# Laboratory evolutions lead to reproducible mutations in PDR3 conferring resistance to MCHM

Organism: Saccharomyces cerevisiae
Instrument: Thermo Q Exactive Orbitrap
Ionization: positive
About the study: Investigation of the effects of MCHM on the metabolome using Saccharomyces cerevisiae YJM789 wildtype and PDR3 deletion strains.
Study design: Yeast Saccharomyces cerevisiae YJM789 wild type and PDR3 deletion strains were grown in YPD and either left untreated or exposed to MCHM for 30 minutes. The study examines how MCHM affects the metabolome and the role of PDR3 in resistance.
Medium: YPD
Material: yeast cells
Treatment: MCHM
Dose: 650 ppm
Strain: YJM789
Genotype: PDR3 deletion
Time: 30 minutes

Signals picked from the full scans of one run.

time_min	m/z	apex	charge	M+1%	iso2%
2.14	734.345	5.9e5	-	-	-
2.14	278.135	4.4e5	-	-	-
2.14	697.352	3.7e5	-	-	-
2.14	345.141	2.0e5	-	-	-
2.14	360.188	2.0e5	-	-	-
2.14	420.259	1.2e5	-	-	-
2.15	248.124	2.4e6	-	-	-
2.15	579.245	1.6e6	-	-	-
2.15	164.092	1.3e6	-	-	-
2.15	625.263	6.3e5	1	29	-
2.15	302.144	6.2e5	-	-	-
2.15	315.077	5.8e5	-	-	-
2.15	211.629	4.7e5	-	-	-
2.15	358.172	4.7e5	-	-	-
2.15	641.326	3.4e5	-	-	-
2.15	373.172	2.2e5	-	-	-
2.15	129.055	2.1e5	-	-	-
2.15	309.130	2.0e5	-	-	-
2.15	281.161	1.8e5	-	-	-
2.15	389.167	1.6e5	-	-	-
2.15	364.065	1.5e5	-	-	-
2.15	306.191	1.1e5	-	-	-
2.15	174.088	9.0e4	-	-	-
2.16	613.295	2.0e6	1	30	-
2.16	414.199	1.6e6	1	16	-
2.16	266.124	1.5e6	-	-	-
2.16	187.072	1.0e6	-	-	-
2.16	226.080	5.8e5	-	-	-
2.16	524.776	5.3e5	2	51	-
2.16	319.125	5.2e5	-	-	-
2.16	344.156	4.3e5	-	-	-
2.16	320.145	2.6e5	-	-	-
2.16	295.114	2.4e5	-	-	-
2.16	403.084	2.2e5	-	-	-
2.16	250.092	2.0e5	-	-	-
2.16	109.525	9.6e4	-	-	-
2.16	612.074	9.5e4	-	-	-
2.18	252.109	2.1e6	-	-	-
2.18	220.082	1.5e6	-	-	-
2.18	238.092	1.2e6	-	-	-
2.18	600.781	1.1e6	2	62	-
2.18	511.252	8.2e5	1	19	-
2.18	243.183	6.0e5	2	33	-
2.18	626.315	5.6e5	-	-	-
2.18	353.157	5.4e5	-	-	-
2.18	297.117	3.7e5	-	-	-
2.18	377.131	3.2e5	-	-	-
2.18	395.168	2.5e5	-	-	-
2.18	434.189	2.5e5	-	-	-
2.18	186.053	1.9e5	-	-	-
2.18	583.285	1.4e5	-	-	-
2.18	134.081	1.2e5	-	-	-
2.18	347.315	8.6e4	-	-	-
2.19	372.188	1.6e6	1	13	-
2.19	257.161	1.1e6	-	-	-
2.19	226.119	9.0e5	-	-	-
2.19	391.146	8.5e5	-	-	-
2.19	588.263	5.0e5	-	-	-
2.19	313.661	3.9e5	-	-	-
2.19	507.219	3.6e5	-	-	-
2.19	744.354	3.2e5	-	-	-
2.19	233.107	2.6e5	-	-	-
2.19	364.136	2.0e5	-	-	-
2.19	249.091	1.5e5	-	-	-
2.19	462.220	1.4e5	-	-	-
2.19	256.091	1.0e5	-	-	-
2.20	526.263	2.0e6	1	25	-
2.20	629.290	1.5e6	1	30	-
2.20	315.148	1.1e6	-	-	-
2.20	486.231	1.1e6	-	-	-
2.20	429.210	1.0e6	-	-	-
2.20	427.722	4.5e5	-	-	-
2.20	729.342	3.7e5	1	41	-
2.20	504.745	2.3e5	2	60	-
2.20	127.051	1.5e5	-	-	-
2.20	85.068	1.4e5	-	-	-
2.20	384.188	1.4e5	-	-	-
2.20	275.258	1.3e5	-	-	-
2.20	122.097	1.1e5	-	-	-
2.22	258.156	1.9e6	1	11	-
2.22	173.056	1.9e6	-	-	-
2.22	299.082	1.6e6	-	-	-
2.22	504.262	1.2e6	2	53	-
2.22	378.183	1.1e6	2	34	-
2.22	535.237	8.9e5	-	-	-
2.22	473.236	7.9e5	-	-	-
2.22	713.347	5.6e5	-	-	-
2.22	264.119	5.3e5	-	-	-
2.22	456.210	4.7e5	-	-	-
2.22	613.152	4.4e5	-	-	-
2.22	485.359	3.9e5	1	36	-
2.22	152.057	3.4e5	-	-	-
2.22	374.167	3.2e5	-	-	-
2.22	639.310	2.3e5	-	-	-
2.23	189.087	1.8e6	-	-	-
2.23	332.157	1.1e6	-	-	-
2.23	519.205	1.0e6	1	22	-
2.23	336.141	6.3e5	-	-	-
2.23	339.128	5.7e5	-	-	-
2.23	594.289	5.2e5	-	-	-
2.23	335.064	4.3e5	-	-	-
2.23	454.278	2.3e5	-	-	-
2.23	612.300	2.3e5	-	-	-
2.23	75.056	1.0e5	-	-	-
2.24	558.253	2.1e6	1	22	-
2.24	542.258	1.6e6	1	22	-
2.24	578.261	1.5e6	-	-	-
2.24	367.136	1.1e6	-	-	-
2.24	245.161	8.7e5	-	-	-
2.24	492.194	8.2e5	-	-	-
2.24	305.146	6.7e5	-	-	-
2.24	348.071	6.4e5	-	-	-
2.24	608.779	6.0e5	2	59	-
2.24	697.315	4.3e5	-	-	-
2.24	618.274	4.2e5	-	-	-
2.24	345.221	4.2e5	-	-	-
2.24	272.124	3.9e5	-	-	-
2.24	260.125	2.5e5	-	-	-
2.24	129.582	2.4e5	-	-	-
2.24	490.215	2.3e5	-	-	-
2.24	296.098	2.2e5	-	-	-
2.24	349.161	1.7e5	-	-	-
2.24	399.251	8.4e4	-	-	-
2.26	388.183	1.7e6	1	17	-
2.26	402.199	1.7e6	-	-	-
2.26	261.120	1.5e6	-	-	-
2.26	532.773	1.2e6	2	61	-
2.26	278.099	8.6e5	-	-	-
2.26	142.027	5.2e5	-	-	-
2.26	503.210	4.2e5	-	-	-
2.26	458.188	3.7e5	-	-	-
2.26	349.136	3.2e5	-	-	-
2.26	410.165	2.2e5	-	-	-
2.26	255.145	1.5e5	-	-	-
2.26	307.151	1.4e5	-	-	-
2.26	329.219	1.4e5	-	-	-
2.26	100.040	1.2e5	-	-	-
2.27	502.245	8.9e5	-	-	-
2.27	268.103	6.8e5	-	-	-
2.27	329.194	6.7e5	-	-	-
2.27	259.129	5.7e5	-	-	-
2.27	277.140	5.6e5	-	-	-
2.27	486.727	4.9e5	2	49	-
2.27	600.262	3.7e5	-	-	-
2.27	415.194	3.6e5	-	-	-
2.27	459.220	3.2e5	-	-	-
2.27	671.300	3.0e5	-	-	-
2.27	434.152	2.8e5	-	-	-
2.27	559.286	2.8e5	-	-	-
2.27	512.743	2.5e5	-	-	-
2.27	64.018	1.1e5	-	-	-
2.27	155.107	8.8e4	-	-	-
2.28	220.093	2.1e6	-	-	-
2.28	669.321	1.1e6	-	-	-
2.28	521.221	9.0e5	-	-	-
2.28	445.204	7.7e5	-	-	-
2.28	303.130	7.4e5	-	-	-
2.28	599.279	7.4e5	-	-	-
2.28	515.222	5.9e5	-	-	-
2.28	291.130	3.7e5	-	-	-
2.28	691.303	3.2e5	-	-	-
2.28	596.229	3.1e5	-	-	-
2.28	523.214	2.7e5	-	-	-
2.28	338.057	2.0e5	-	-	-
2.28	418.193	1.9e5	-	-	-
2.28	529.226	1.9e5	-	-	-
2.28	224.113	1.5e5	-	-	-
2.30	575.286	7.8e5	2	68	-
2.30	305.109	6.2e5	-	-	-
2.30	731.853	5.9e5	2	80	-
2.30	454.728	5.8e5	2	53	-
2.30	251.626	4.6e5	-	-	-
2.30	530.257	3.2e5	-	-	-
2.30	586.280	3.1e5	-	-	-
2.30	742.843	2.9e5	-	-	-
2.30	335.156	2.6e5	-	-	-
2.30	572.267	2.2e5	-	-	-
2.30	324.059	2.1e5	-	-	-
2.30	206.056	1.3e5	-	-	-
2.30	330.060	1.2e5	-	-	-
2.31	568.273	2.2e6	1	25	-
2.31	295.074	1.3e6	2	26	-
2.31	284.640	9.4e5	-	-	-
2.31	247.104	8.4e5	-	-	-
2.31	404.178	7.7e5	-	-	-
2.31	517.226	5.3e5	-	-	-
2.31	401.165	3.2e5	-	-	-
2.31	655.305	2.8e5	-	-	-
2.31	604.258	2.4e5	-	-	-
2.31	274.176	1.5e5	-	-	-
2.31	138.996	1.0e5	-	-	-
2.31	88.510	9.5e4	-	-	-
2.31	171.006	8.7e4	-	-	-
2.32	348.669	2.1e6	2	33	-
2.32	170.066	2.1e6	-	-	-
2.32	696.332	1.9e6	1	37	-
2.32	573.251	1.5e6	-	-	-
2.32	393.144	1.2e6	-	-	-
2.32	213.582	9.9e5	2	19	-
2.32	136.062	9.7e5	-	-	-
2.32	194.066	8.2e5	-	-	-
2.32	715.832	7.3e5	2	64	-
2.32	287.077	5.1e5	-	-	-
2.32	326.052	2.4e5	-	-	-
2.32	252.171	2.3e5	-	-	-
2.32	663.257	1.4e5	-	-	-
2.32	244.166	1.4e5	-	-	-
2.32	276.181	9.3e4	-	-	-
2.34	333.141	2.1e6	-	-	-
2.34	629.290	2.0e6	1	24	-
2.34	567.284	9.9e5	2	59	-
2.34	288.679	7.3e5	-	-	-
2.34	689.274	5.9e5	-	-	-
2.34	433.168	5.8e5	-	-	-
2.34	211.108	5.7e5	-	-	-
2.34	490.178	4.3e5	-	-	-
2.34	315.148	4.2e5	-	-	-
2.34	613.295	3.4e5	-	-	-
2.34	651.271	2.5e5	-	-	-
2.34	616.258	2.3e5	-	-	-
2.34	271.632	2.2e5	-	-	-
2.34	497.734	2.1e5	-	-	-
2.34	367.190	1.9e5	-	-	-
2.34	578.276	1.9e5	-	-	-
2.34	625.295	1.6e5	-	-	-
2.34	240.153	1.4e5	-	-	-
2.34	230.630	1.4e5	-	-	-
2.35	162.076	2.1e6	1	7	-
2.35	687.295	1.6e6	1	30	-
2.35	522.187	8.5e5	-	-	-
2.35	576.351	8.5e5	-	-	-
2.35	305.645	8.3e5	2	26	-
2.35	226.155	6.4e5	-	-	-
2.35	448.203	4.1e5	-	-	-
2.35	632.266	3.1e5	-	-	-
2.35	387.199	2.9e5	-	-	-
2.35	533.221	2.8e5	-	-	-
2.35	681.320	2.0e5	-	-	-
2.35	341.165	2.0e5	-	-	-
2.35	348.151	1.5e5	-	-	-
2.35	152.995	1.1e5	-	-	-
2.35	97.065	8.6e4	-	-	-
2.36	238.155	9.5e5	-	-	-
2.36	620.252	8.9e5	-	-	-
2.36	412.144	4.2e5	-	-	-
2.36	560.232	3.9e5	-	-	-
2.36	83.064	3.7e5	-	-	-
2.36	61.042	3.6e5	-	-	-
2.36	127.039	3.0e5	-	-	-
2.36	277.115	2.6e5	-	-	-
2.36	477.718	2.6e5	-	-	-
2.36	252.663	2.5e5	-	-	-
2.36	602.242	2.4e5	-	-	-
2.36	216.627	1.7e5	-	-	-
2.36	376.146	1.4e5	-	-	-
2.36	248.139	9.3e4	-	-	-
2.36	183.102	9.1e4	-	-	-
2.38	180.087	2.3e6	-	-	-
2.38	303.145	2.2e6	-	-	-
2.38	640.295	1.3e6	2	69	-
2.38	399.193	1.2e6	2	33	-
2.38	453.720	1.1e6	2	46	-
2.38	321.141	6.8e5	-	-	-
2.38	405.685	4.4e5	-	-	-
2.38	390.693	3.1e5	-	-	-
2.38	249.674	2.7e5	-	-	-
2.38	464.710	2.6e5	-	-	-
2.38	318.055	2.2e5	-	-	-
2.38	712.837	2.1e5	-	-	-
2.38	318.130	1.9e5	-	-	-
2.38	85.029	1.3e5	-	-	-
2.38	382.245	1.3e5	-	-	-
2.38	259.154	1.2e5	-	-	-
2.38	453.173	1.1e5	-	-	-
2.38	160.061	1.1e5	-	-	-
2.39	139.575	1.4e6	-	-	-
2.39	394.194	1.1e6	-	-	-
2.39	547.269	8.8e5	2	47	-
2.39	217.155	7.7e5	-	-	-
2.39	319.645	7.2e5	-	-	-
2.39	448.168	6.6e5	-	-	-
2.39	441.702	5.3e5	-	-	-
2.39	662.275	5.3e5	-	-	-
2.39	135.582	5.2e5	-	-	-
2.39	213.124	4.8e5	-	-	-
2.39	115.069	4.7e5	-	-	-
2.39	219.134	4.6e5	-	-	-
2.39	102.079	4.4e5	-	-	-
2.39	243.027	4.1e5	-	-	-
2.39	191.626	4.0e5	-	-	-
2.39	107.066	2.9e5	-	-	-
2.39	127.087	1.7e5	-	-	-
2.39	406.157	1.2e5	-	-	-
2.39	165.983	1.1e5	-	-	-
2.40	212.140	1.4e6	-	-	-
2.40	287.077	1.2e6	-	-	-
2.40	469.715	1.0e6	2	48	-
2.40	402.199	1.0e6	-	-	-
2.40	336.228	7.3e5	-	-	-
2.40	235.671	6.3e5	2	34	-
2.40	342.156	6.1e5	-	-	-
2.40	243.091	5.9e5	-	-	-
2.40	201.148	5.4e5	-	-	-
2.40	261.037	4.9e5	-	-	-
2.40	558.253	4.8e5	-	-	-
2.40	197.092	4.5e5	-	-	-
2.40	610.782	4.4e5	-	-	-
2.40	225.016	3.7e5	-	-	-
2.40	173.202	3.6e5	-	-	-
2.40	401.674	2.6e5	-	-	-
2.40	112.100	2.4e5	-	-	-
2.40	220.137	1.5e5	-	-	-
2.40	234.947	1.5e5	-	-	-
2.40	582.822	1.3e5	-	-	-
2.40	142.050	1.0e5	-	-	-
2.42	89.507	1.3e6	-	-	-
2.42	434.196	8.4e5	2	45	-
2.42	505.731	6.7e5	2	40	-
2.42	152.071	6.6e5	-	-	-
2.42	168.082	6.3e5	-	-	-
2.42	170.064	5.5e5	-	-	-
2.42	229.658	3.9e5	-	-	-
2.42	242.666	3.9e5	-	-	-
2.42	127.123	3.3e5	-	-	-
2.42	204.137	3.0e5	-	-	-
2.42	196.017	2.6e5	-	-	-
2.42	224.988	2.5e5	-	-	-
2.42	264.181	2.2e5	-	-	-
2.42	130.522	1.3e5	-	-	-
2.42	102.533	1.2e5	-	-	-
2.42	262.173	1.1e5	-	-	-
2.42	234.178	1.1e5	-	-	-
2.43	182.093	2.4e6	-	-	-
2.43	140.011	1.9e6	-	-	-
2.43	247.140	1.4e6	-	-	-
2.43	279.128	1.3e6	2	29	-
2.43	170.093	9.4e5	-	-	-
2.43	215.655	8.8e5	-	-	-
2.43	374.689	8.1e5	-	-	-
2.43	140.068	4.3e5	-	-	-
2.43	239.114	4.0e5	-	-	-
2.43	373.281	3.6e5	-	-	-
2.43	392.185	3.2e5	-	-	-
2.43	158.064	2.6e5	-	-	-
2.43	359.193	2.1e5	-	-	-
2.43	182.962	1.5e5	-	-	-
2.44	447.184	2.2e6	-	-	-
2.44	88.076	1.9e6	-	-	-
2.44	70.066	1.7e6	-	-	-
2.44	132.555	1.7e6	-	-	-
2.44	228.663	1.6e6	2	19	-
2.44	95.084	1.6e6	-	-	-
2.44	436.691	1.6e6	2	48	-
2.44	194.140	1.4e6	-	-	-
2.44	72.081	1.3e6	-	-	-
2.44	110.522	1.2e6	-	-	-
2.44	112.041	1.1e6	-	-	-
2.44	252.133	9.9e5	-	-	-
2.44	65.074	9.3e5	-	-	-
2.44	81.521	8.1e5	-	-	-
2.44	184.619	8.1e5	-	-	-
2.44	334.180	8.0e5	-	-	-
2.44	108.590	7.2e5	-	-	-
2.44	258.661	6.0e5	-	-	-
2.44	259.140	4.9e5	-	-	-
2.44	224.624	3.7e5	-	-	-
2.44	204.124	3.4e5	-	-	-
2.44	171.993	2.0e5	-	-	-
2.44	221.624	1.9e5	-	-	-
2.46	208.647	2.3e6	-	-	-
2.46	123.079	1.7e6	-	-	-
2.46	193.132	1.4e6	-	-	-
2.46	244.658	1.4e6	2	26	-
2.46	221.642	1.3e6	-	-	-
2.46	81.045	1.2e6	-	-	-
2.46	170.603	1.2e6	-	-	-
2.46	347.168	1.1e6	-	-	-
2.46	237.650	1.0e6	-	-	-
2.46	131.103	9.1e5	-	-	-
2.46	257.174	8.8e5	-	-	-
2.46	319.141	8.7e5	-	-	-
2.46	83.059	8.6e5	-	-	-
2.46	131.574	8.4e5	-	-	-
2.46	461.717	7.9e5	2	51	-
2.46	128.113	7.8e5	-	-	-
2.46	359.266	7.7e5	-	-	-
2.46	294.181	7.6e5	-	-	-
2.46	181.108	7.4e5	-	-	-
2.46	120.081	6.9e5	-	-	-
2.46	251.653	6.9e5	-	-	-
2.46	261.650	6.9e5	-	-	-
2.46	273.168	5.5e5	-	-	-
2.46	58.066	4.9e5	-	-	-
2.46	618.778	4.2e5	-	-	-
2.46	242.132	3.9e5	-	-	-
2.46	123.068	3.6e5	-	-	-
2.46	743.261	3.2e5	-	-	-
2.46	138.066	3.1e5	-	-	-
2.46	695.880	3.0e5	-	-	-
2.46	196.122	2.8e5	-	-	-
